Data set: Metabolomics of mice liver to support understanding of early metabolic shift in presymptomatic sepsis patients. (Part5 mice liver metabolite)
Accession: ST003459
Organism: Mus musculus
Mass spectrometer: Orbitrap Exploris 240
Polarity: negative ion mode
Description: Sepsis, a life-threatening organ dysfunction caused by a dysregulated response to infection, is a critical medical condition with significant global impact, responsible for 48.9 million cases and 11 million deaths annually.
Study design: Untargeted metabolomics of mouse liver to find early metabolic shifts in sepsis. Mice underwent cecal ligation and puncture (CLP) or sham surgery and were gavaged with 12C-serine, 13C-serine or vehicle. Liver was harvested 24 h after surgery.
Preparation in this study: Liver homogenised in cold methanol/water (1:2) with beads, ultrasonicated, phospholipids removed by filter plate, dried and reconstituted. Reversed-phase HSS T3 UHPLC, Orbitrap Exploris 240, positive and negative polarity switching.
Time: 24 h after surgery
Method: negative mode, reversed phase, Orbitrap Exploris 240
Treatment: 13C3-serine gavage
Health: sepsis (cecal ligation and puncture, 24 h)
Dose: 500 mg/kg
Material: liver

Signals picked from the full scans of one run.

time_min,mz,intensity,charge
5.06,657.062,5.5e4,-
5.07,427.915,1.0e5,-
5.07,415.231,8.4e4,-
5.07,429.912,7.1e4,-
5.07,512.928,6.0e4,-
5.08,401.967,2.3e5,1
5.08,272.162,2.0e5,-
5.09,627.167,1.6e5,-
5.09,625.161,1.3e5,1
5.09,628.171,1.1e5,-
5.11,267.099,2.7e5,1
5.11,220.065,1.2e5,-
5.11,143.035,7.5e4,-
5.11,345.178,7.3e4,-
5.11,237.934,5.9e4,-
5.11,372.225,5.7e4,-
5.12,311.974,1.3e5,-
5.12,282.085,1.2e5,-
5.12,324.168,1.0e5,-
5.13,327.987,2.7e5,-
5.13,329.184,2.2e5,-
5.13,330.168,2.0e5,-
5.13,432.124,2.0e5,-
5.13,338.016,1.4e5,-
5.13,506.274,1.3e5,-
5.13,332.032,1.2e5,-
5.13,354.108,1.2e5,-
5.13,322.003,1.1e5,-
5.13,326.938,9.8e4,-
5.13,381.127,8.0e4,-
5.13,326.998,7.8e4,-
5.13,318.131,7.7e4,-
5.13,290.013,6.9e4,-
5.14,428.216,9.5e4,-
5.14,361.156,9.3e4,-
5.14,301.050,9.0e4,-
5.14,291.021,8.1e4,-
5.14,300.042,6.6e4,-
5.15,278.115,2.2e5,-
5.15,393.178,7.4e4,-
5.16,294.110,1.7e5,-
5.16,316.152,8.9e4,-
5.16,195.811,6.2e4,-
5.17,359.947,1.4e5,-
5.17,361.944,9.6e4,-
5.17,369.976,7.3e4,-
5.17,129.867,5.8e4,-
5.18,138.056,3.0e5,-
5.18,251.079,1.5e5,-
5.18,306.911,7.5e4,-
5.18,308.908,5.5e4,-
5.20,485.285,2.2e5,-
5.20,383.071,1.4e5,-
5.20,343.199,1.2e5,-
5.20,316.940,8.9e4,-
5.20,326.968,6.4e4,-
5.20,396.026,5.3e4,-
5.21,197.902,1.8e5,-
5.21,211.918,1.5e5,-
5.21,307.856,1.4e5,-
5.21,511.793,8.9e4,-
5.21,123.902,8.5e4,-
5.21,163.847,7.7e4,-
5.21,338.859,7.4e4,-
5.21,199.899,7.0e4,-
5.21,133.907,6.1e4,-
5.21,373.173,5.8e4,-
5.21,453.787,5.5e4,-
5.21,346.162,5.4e4,-
5.22,217.866,4.0e5,-
5.22,132.868,3.8e5,-
5.22,533.204,3.6e5,1
5.22,102.949,3.2e5,-
5.22,155.874,2.1e5,-
5.22,207.837,2.0e5,-
5.22,357.226,1.3e5,-
5.22,157.872,1.3e5,-
5.22,386.205,1.2e5,-
5.22,136.863,1.1e5,-
5.22,161.850,7.0e4,-
5.22,238.875,6.0e4,-
5.22,248.904,5.9e4,-
5.22,494.790,5.7e4,-
5.22,482.790,5.5e4,-
5.22,203.906,5.4e4,-
5.22,210.885,5.0e4,-
5.23,308.125,3.3e5,-
5.23,205.840,1.8e5,-
5.23,197.808,7.7e4,-
5.23,402.113,7.1e4,-
5.23,219.863,6.6e4,-
5.24,311.974,3.5e5,-
5.24,313.971,2.0e5,-
5.24,239.903,1.8e5,-
5.24,287.034,1.2e5,-
5.24,286.026,1.0e5,-
5.24,329.220,7.4e4,-
5.24,236.930,6.1e4,-
5.24,277.005,6.1e4,-
5.25,371.071,1.9e5,-
